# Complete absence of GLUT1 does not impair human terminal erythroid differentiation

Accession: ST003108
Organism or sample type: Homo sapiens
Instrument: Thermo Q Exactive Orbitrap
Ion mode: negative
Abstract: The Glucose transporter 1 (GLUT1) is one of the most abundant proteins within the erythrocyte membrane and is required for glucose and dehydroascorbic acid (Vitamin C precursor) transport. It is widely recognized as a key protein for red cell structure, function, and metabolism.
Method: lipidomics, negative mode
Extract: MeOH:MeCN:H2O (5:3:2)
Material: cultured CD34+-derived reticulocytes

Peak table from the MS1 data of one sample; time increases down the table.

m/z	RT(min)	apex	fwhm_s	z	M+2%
267.1603	0.93	1.3e4	3	-	-
301.1443	0.93	1.3e4	10	-	-
154.1056	0.93	1.3e4	22	-	-
214.1444	0.93	1.1e4	5	-	-
237.1035	0.93	1.0e4	2	-	-
165.1024	0.94	2.7e4	79	-	-
131.0603	0.94	2.0e4	67	-	-
289.1446	0.94	1.2e4	2	-	-
143.0450	0.95	1.2e5	67	-	-
207.1133	0.95	4.8e4	70	-	-
249.1131	0.95	4.1e4	3	-	-
214.8510	0.95	3.4e4	26	-	-
141.0112	0.95	1.7e4	5	-	-
238.1194	0.95	1.7e4	20	-	-
286.1662	0.95	1.6e4	14	-	-
237.1354	0.95	1.5e4	21	-	-
245.1504	0.95	1.4e4	24	-	-
145.0760	0.95	1.2e4	14	-	-
288.1817	0.95	1.0e4	4	-	-
152.8856	0.95	9.6e3	8	-	-
375.1581	0.96	3.6e4	4	-	-
197.1289	0.96	3.4e4	99	-	-
221.1291	0.96	3.3e4	82	-	-
156.1020	0.96	1.9e4	112	-	-
229.1806	0.96	1.6e4	2	-	-
178.8581	0.97	1.2e5	27	-	-
199.0970	0.97	1.7e4	58	-	-
198.8559	0.97	1.3e4	6	-	-
187.8840	0.97	1.3e4	3	-	-
159.0139	0.97	1.2e4	5	-	-
208.0973	0.98	1.3e4	3	-	-
189.9788	0.98	1.1e4	3	-	-
217.0865	0.98	1.2e5	5	-	-
249.1859	0.98	4.7e4	5	-	-
193.1590	0.98	3.8e4	3	-	-
270.2074	0.98	2.0e4	2	-	-
263.1515	0.98	1.9e4	47	-	-
478.1984	0.98	1.7e4	2	-	-
204.9398	0.98	1.6e4	19	-	-
308.1618	0.98	1.4e4	13	-	-
182.8608	0.99	7.7e4	26	-	-
241.1443	0.99	6.5e4	4	-	-
209.8493	0.99	5.0e4	26	-	-
150.8884	0.99	3.9e4	22	-	-
410.1140	0.99	2.9e4	3	-	-
140.0817	0.99	2.1e4	57	-	-
377.1563	0.99	1.8e4	4	-	-
252.1354	0.99	1.7e4	41	-	-
237.1241	0.99	1.6e4	58	-	-
202.1078	0.99	1.5e4	31	-	-
149.0597	0.99	1.3e4	32	-	-
265.0498	0.99	1.3e4	13	-	-
393.1009	1.00	1.3e5	4	1	-
192.1145	1.00	1.3e5	4	-	-
457.1820	1.00	1.0e5	4	1	-
356.1716	1.00	9.2e4	4	-	-
185.5544	1.00	8.5e4	3	-	-
291.1602	1.00	8.3e4	4	1	52
378.1530	1.00	7.7e4	3	-	-
197.1539	1.00	7.1e4	4	-	-
206.8501	1.00	4.6e4	25	-	-
367.1082	1.00	4.5e4	3	-	-
218.0943	1.00	3.7e4	4	-	-
292.6512	1.00	3.6e4	2	-	-
409.1161	1.00	3.2e4	2	-	-
473.1557	1.00	3.0e4	3	-	-
315.1578	1.00	2.0e4	2	-	-
199.1082	1.00	1.7e4	45	-	-
196.0972	1.00	1.6e4	55	-	-
238.1558	1.00	1.5e4	60	-	-
216.1137	1.00	1.5e4	22	-	-
265.1806	1.00	1.3e4	7	-	-
215.1646	1.00	1.3e4	8	-	-
587.3592	1.01	5.3e4	3	-	-
361.1638	1.01	3.6e4	3	-	-
413.1347	1.01	2.5e4	3	-	-
205.1226	1.01	2.5e4	4	-	-
433.1373	1.01	2.3e4	3	-	-
194.8532	1.01	2.3e4	26	-	-
169.1224	1.01	2.1e4	126	-	-
219.1246	1.01	1.9e4	37	-	-
247.1199	1.01	1.7e4	34	-	-
190.8550	1.01	1.7e4	25	-	-
219.1749	1.01	1.6e4	2	-	-
227.1285	1.01	1.3e4	15	-	-
270.2154	1.01	1.3e4	15	-	-
135.8936	1.01	9.3e4	22	-	-
177.0911	1.01	3.8e4	4	-	-
132.8990	1.01	3.5e4	19	-	-
154.0975	1.01	3.1e4	63	-	-
141.0100	1.01	2.4e4	14	-	-
565.0475	1.01	2.3e4	7	-	-
540.0536	1.01	2.2e4	6	-	-
240.0902	1.01	1.8e4	6	-	-
240.0511	1.01	1.8e4	6	-	-
279.1599	1.01	1.8e4	2	-	-
321.0900	1.01	1.5e4	4	-	-
293.6973	1.02	3.4e4	2	-	-
270.1460	1.02	2.1e4	28	-	-
280.1663	1.02	1.5e4	2	-	-
195.8545	1.02	1.5e4	3	-	-
187.0091	1.02	1.4e4	12	-	-
137.8906	1.03	3.4e4	19	-	-
1115.2120	1.03	2.1e4	5	-	-
219.0067	1.03	2.1e4	102	-	-
272.0890	1.03	1.7e4	8	-	-
264.1353	1.03	1.6e4	17	-	-
261.1355	1.03	1.6e4	22	-	-
267.1714	1.03	1.4e4	29	-	-
164.0707	1.03	1.4e4	29	-	-
448.0038	1.03	1.3e4	3	-	-
212.9270	1.03	3.8e4	42	-	-
196.8539	1.03	3.6e4	25	-	-
178.9773	1.03	2.8e4	39	-	-
357.0502	1.03	2.3e4	3	-	-
141.0112	1.03	1.8e4	4	-	-
236.0791	1.03	1.6e4	5	-	-
198.0878	1.03	1.6e4	8	-	-
198.8558	1.03	1.6e4	3	-	-
223.1085	1.03	1.5e4	27	-	-
187.8840	1.03	1.3e4	3	-	-
211.9287	1.04	1.1e5	45	-	-
163.8392	1.04	7.7e4	12	-	-
328.0585	1.04	4.6e4	9	-	-
238.0890	1.04	2.8e4	9	-	-
193.8541	1.04	2.4e4	26	-	-
167.8333	1.04	2.2e4	11	-	-
342.0444	1.04	2.0e4	7	-	-
190.8586	1.04	2.0e4	9	-	-
144.8651	1.04	1.7e4	6	-	-
209.0595	1.04	1.5e4	3	-	-
360.9705	1.04	1.4e4	2	-	-
165.8363	1.05	8.3e4	11	-	-
153.8675	1.05	8.2e4	11	-	-
215.0323	1.05	7.4e4	7	-	-
210.9308	1.05	7.1e4	43	-	-
211.0752	1.05	5.9e4	7	-	-
155.8645	1.05	5.6e4	11	-	-
322.0689	1.05	4.7e4	6	-	-
302.0517	1.05	4.3e4	8	-	-
320.0621	1.05	3.8e4	9	-	-
211.1446	1.05	3.0e4	91	-	-
217.0292	1.05	2.4e4	6	-	-
132.0290	1.05	1.9e4	4	-	-
218.1034	1.05	1.6e4	2	-	-
177.0661	1.05	1.4e4	27	-	-
198.9749	1.05	1.3e4	2	-	-
295.0500	1.05	1.2e5	8	-	-
606.0745	1.05	5.0e4	8	-	-
401.0972	1.05	2.9e4	7	-	-
311.0242	1.05	2.0e4	8	-	-
335.0896	1.05	1.8e4	12	-	-
254.0895	1.05	1.5e4	4	-	-
662.1021	1.06	2.3e4	8	-	-
245.0929	1.06	1.9e4	9	-	-
241.1555	1.06	1.4e4	26	-	-
289.1669	1.06	1.1e4	4	-	-
354.0612	1.06	5.6e4	9	-	-
221.0598	1.06	2.1e4	5	-	-
202.1078	1.06	1.4e4	25	-	-
201.0767	1.06	1.2e4	4	-	-
191.0190	1.06	1.2e4	3	-	-
160.9344	1.07	4.3e4	69	-	-
164.0204	1.07	3.9e4	49	-	-
208.8482	1.07	3.8e4	27	-	-
170.8323	1.07	2.6e4	13	-	-
209.1178	1.07	2.4e4	8	-	-
286.2026	1.08	2.9e4	3	-	-
226.1809	1.08	2.8e4	4	-	-
168.8353	1.08	1.8e4	17	-	-
172.8292	1.08	1.4e4	6	-	-
266.1512	1.08	1.3e4	15	-	-
182.9495	1.08	9.5e3	5	-	-
195.1383	1.09	1.7e5	4	1	-
239.1286	1.09	1.4e5	4	1	-
237.9723	1.09	1.1e4	10	-	-
184.1084	1.09	9.6e3	5	-	-
654.1106	1.10	3.5e4	3	-	-
266.1034	1.10	2.3e4	2	-	-
158.0893	1.10	9.4e3	4	-	-
526.2229	1.11	4.9e4	3	-	-
189.9788	1.11	1.3e4	26	-	-
265.1808	1.11	9.3e3	5	-	-
179.1011	1.12	1.2e4	14	-	-
174.9916	1.13	4.1e4	78	-	-
284.1616	1.13	1.7e4	27	-	-
245.1504	1.13	1.6e4	26	-	-
173.0922	1.13	1.2e4	7	-	-
251.1651	1.13	1.2e4	6	-	-
241.1192	1.13	1.1e4	15	-	-
247.1198	1.13	1.1e4	5	-	-
231.1429	1.13	9.3e3	3	-	-
1159.1678	1.13	9.3e3	5	-	-
301.1211	1.13	3.6e4	3	-	-
417.2281	1.13	3.3e4	3	1	-
207.1384	1.13	1.7e4	4	-	-
307.1551	1.13	1.4e4	5	-	-
168.9884	1.13	1.4e4	8	-	-
362.9698	1.14	1.1e5	3	-	-
296.9779	1.14	2.2e4	2	-	-
182.0087	1.14	1.8e4	43	-	-
310.1766	1.15	8.6e3	5	-	-
200.1286	1.15	1.1e4	6	-	-
241.1084	1.15	1.1e4	5	-	-
178.0613	1.15	1.1e4	5	-	-
308.1617	1.15	9.8e3	2	-	-
145.0760	1.15	9.5e3	11	-	-
227.1076	1.16	2.1e4	4	-	-
214.1444	1.16	1.4e4	26	-	-
299.0264	1.17	1.3e4	22	-	-
154.0611	1.17	1.1e4	2	-	-
601.1656	1.17	1.8e4	2	-	-
138.0741	1.17	9.7e3	8	-	-
1227.3384	1.18	1.1e5	2	1	43
267.1140	1.18	5.4e4	3	-	-
569.1726	1.18	5.3e4	3	1	-
614.1733	1.18	5.2e4	3	1	-
695.1685	1.18	3.8e4	3	1	-
669.4014	1.18	2.3e4	2	-	-
649.1423	1.18	1.3e4	2	-	-
171.9460	1.18	1.1e4	2	-	-
206.1293	1.18	9.5e3	6	-	-
203.0288	1.19	2.9e4	60	-	-
711.1425	1.19	1.7e4	2	-	-
240.8705	1.19	1.3e4	25	-	-
235.1449	1.19	1.2e4	11	-	-
167.1180	1.19	1.1e4	12	-	-
227.9895	1.19	1.0e4	4	-	-
239.0669	1.19	1.0e4	12	-	-
192.9807	1.19	1.3e4	21	-	-
238.1195	1.19	1.2e4	20	-	-
181.0862	1.19	1.2e4	21	-	-
242.1839	1.19	1.2e4	3	-	-
239.1649	1.19	1.1e4	20	-	-
817.1559	1.19	1.1e4	2	-	-
160.0969	1.19	1.0e4	14	-	-
237.1355	1.19	9.4e3	5	-	-
167.1068	1.19	8.2e3	5	-	-
257.1757	1.20	1.1e4	3	-	-
216.1138	1.20	1.1e4	6	-	-
174.9332	1.21	1.4e4	27	-	-
138.0660	1.21	1.2e4	25	-	-
247.1199	1.21	1.1e4	4	-	-
815.1792	1.21	9.9e3	7	-	-
263.1653	1.22	1.3e5	3	1	-
219.1750	1.22	4.9e4	3	-	-
247.0438	1.22	1.9e4	3	-	-
218.9579	1.22	1.2e4	22	-	-
244.1553	1.22	1.1e4	13	-	-
243.1348	1.22	1.0e4	16	-	-
218.1295	1.22	8.0e3	3	-	-
162.9389	1.23	1.9e4	24	-	-
172.1050	1.23	1.5e4	75	-	-
182.9496	1.23	9.3e3	8	-	-
213.0552	1.24	4.3e4	3	-	-
173.0712	1.24	1.0e4	19	-	-
209.0927	1.24	1.8e4	61	-	-
237.9732	1.24	1.6e4	16	-	-
301.1664	1.24	9.8e3	11	-	-
154.1056	1.24	9.4e3	12	-	-
194.1180	1.24	8.5e3	4	-	-
179.1182	1.24	8.4e3	3	-	-
175.0615	1.24	7.9e3	3	-	-
280.1667	1.24	7.9e3	2	-	-
745.1396	1.25	1.5e4	25	-	-
279.1716	1.25	9.3e3	3	-	-
227.1285	1.26	1.4e4	26	-	-
876.1465	1.26	1.3e4	20	-	-
128.0704	1.26	9.7e3	8	-	-
183.0657	1.26	6.9e3	2	-	-
409.2232	1.26	1.9e4	3	-	-
291.0698	1.26	1.7e4	2	-	-
235.9638	1.26	1.3e4	24	-	-
143.0814	1.26	1.2e4	16	-	-
894.1566	1.26	1.2e4	9	-	-
281.1759	1.26	1.0e4	4	-	-
461.1163	1.26	1.0e4	4	-	-
1158.1690	1.26	8.5e3	8	-	-
267.1140	1.27	8.6e4	3	1	-
275.1656	1.27	4.7e4	3	-	-
283.1917	1.27	2.0e4	8	-	-
285.1263	1.27	1.1e4	2	-	-
195.1020	1.27	8.3e3	3	-	-
1176.1799	1.28	1.4e4	26	-	-
309.1710	1.28	8.4e4	3	1	-
285.2072	1.28	3.1e4	4	-	-
417.1556	1.28	1.8e4	3	-	-
610.3362	1.28	1.8e4	7	-	-
144.1019	1.28	8.0e3	2	-	-
222.0768	1.29	2.5e4	2	-	-
131.0350	1.29	1.3e4	11	-	-
477.2131	1.29	1.3e4	14	-	-
241.1082	1.29	1.2e4	17	-	-
209.1541	1.29	1.1e4	6	-	-
234.9632	1.29	8.7e3	6	-	-
373.1423	1.30	2.4e4	2	-	-
209.1179	1.30	1.3e4	14	-	-
216.8533	1.30	1.3e4	24	-	-
269.1760	1.30	1.1e4	10	-	-
198.1242	1.30	1.1e4	6	-	-
369.9250	1.30	9.6e3	9	-	-
399.9797	1.30	9.4e3	4	-	-
279.1601	1.30	1.3e4	2	-	-
158.0893	1.30	1.0e4	13	-	-
1157.1661	1.30	9.9e3	3	-	-
255.1602	1.31	1.1e4	11	-	-
166.0626	1.32	9.4e4	3	-	-
151.0390	1.32	4.0e4	3	-	-
205.1592	1.32	1.1e4	5	-	-
178.0866	1.32	1.0e4	13	-	-
475.2009	1.32	6.2e4	2	-	-
243.1964	1.32	2.8e4	8	-	-
167.0704	1.32	2.4e4	4	-	-
1175.1788	1.32	1.3e4	23	-	-
308.1617	1.32	1.1e4	9	-	-
174.0011	1.32	1.0e4	8	-	-
895.1533	1.32	9.2e3	2	-	-
417.2282	1.33	1.6e4	3	-	-
299.0440	1.33	1.1e4	21	-	-
251.1402	1.33	9.4e3	8	-	-
202.0258	1.34	1.7e5	112	-	-
193.0863	1.34	1.3e5	3	-	-
427.2338	1.34	6.9e4	3	1	-
487.2551	1.34	5.5e4	2	1	-
448.3072	1.34	4.5e4	2	-	-
490.2295	1.34	2.6e4	2	-	-
267.1353	1.34	1.0e4	7	-	-
204.9399	1.34	9.5e3	3	-	-
411.9357	1.34	8.0e3	8	-	-
327.1354	1.34	1.4e4	2	-	-
810.5287	1.34	1.2e4	4	-	-
322.1774	1.34	1.0e4	5	-	-
217.0135	1.34	9.7e3	9	-	-
201.0346	1.34	9.6e3	24	-	-
201.0767	1.34	9.1e3	13	-	-
279.1872	1.34	9.1e3	6	-	-
220.9955	1.35	3.6e4	114	-	-
243.1601	1.35	3.5e4	4	-	-
893.1558	1.35	1.2e4	24	-	-
218.9986	1.35	1.2e4	19	-	-
877.1234	1.35	1.1e4	8	-	-
179.1011	1.35	8.4e3	2	-	-
495.2602	1.36	7.0e4	3	1	-
311.1866	1.36	2.8e4	3	-	-
349.2022	1.36	2.0e4	2	-	-
213.9079	1.36	1.9e4	27	-	-
238.9125	1.36	1.8e4	37	-	-
242.1395	1.36	1.1e4	24	-	-
315.0754	1.36	9.1e3	6	-	-
245.1398	1.36	8.8e3	7	-	-
270.2155	1.37	1.6e4	25	-	-
594.1230	1.37	1.3e4	24	-	-
197.0814	1.37	9.7e3	5	-	-
242.1840	1.37	8.5e3	4	-	-
214.1525	1.37	8.3e3	7	-	-
211.0972	1.37	8.1e3	2	-	-
190.0987	1.38	9.4e4	4	-	-
447.1345	1.38	8.7e4	4	1	-
394.9758	1.38	2.0e4	2	-	-
1177.1782	1.38	1.5e4	27	-	-
383.2076	1.38	1.3e4	2	-	-
267.1967	1.38	1.1e4	4	-	-
192.1022	1.38	9.7e3	20	-	-
301.1663	1.38	9.1e3	4	-	-
275.1655	1.38	5.5e4	3	-	-
259.1371	1.38	3.1e4	3	-	-
144.0444	1.38	1.0e4	5	-	-
295.1088	1.39	1.2e5	3	1	-
411.2389	1.39	3.7e4	5	-	-
197.1176	1.39	1.8e4	61	-	-
237.9732	1.39	1.8e4	6	-	-
370.9226	1.39	1.2e4	14	-	-
305.0231	1.39	9.1e3	3	-	-
271.9406	1.40	2.7e4	24	-	-
217.0866	1.40	1.7e4	2	-	-
265.1559	1.40	1.2e4	16	-	-
969.1886	1.40	1.2e4	19	-	-
417.1556	1.40	1.2e4	4	-	-
209.1541	1.40	9.6e3	6	-	-
232.1089	1.40	9.3e3	3	-	-
208.9497	1.41	4.2e4	95	-	-
157.0347	1.41	2.5e4	92	-	-
395.2439	1.41	1.8e4	13	-	-
253.1555	1.41	1.3e4	17	-	-
201.0152	1.41	1.1e4	25	-	-
216.9918	1.41	1.1e4	24	-	-
308.1616	1.41	9.8e3	4	-	-
202.9026	1.41	9.4e3	4	-	-
235.1198	1.41	9.0e3	6	-	-
166.0864	1.42	1.0e5	69	-	-
177.0912	1.42	5.8e4	3	-	-
248.0798	1.42	5.3e4	10	-	-
497.1675	1.42	3.3e4	7	-	-
371.2438	1.42	2.5e4	3	-	-
257.2396	1.42	1.9e4	58	-	-
231.1429	1.42	1.0e4	9	-	-
234.9632	1.42	9.2e3	7	-	-
306.0766	1.42	6.1e4	3	-	-
539.3381	1.42	2.0e4	2	-	-
227.0217	1.42	1.8e4	2	-	-
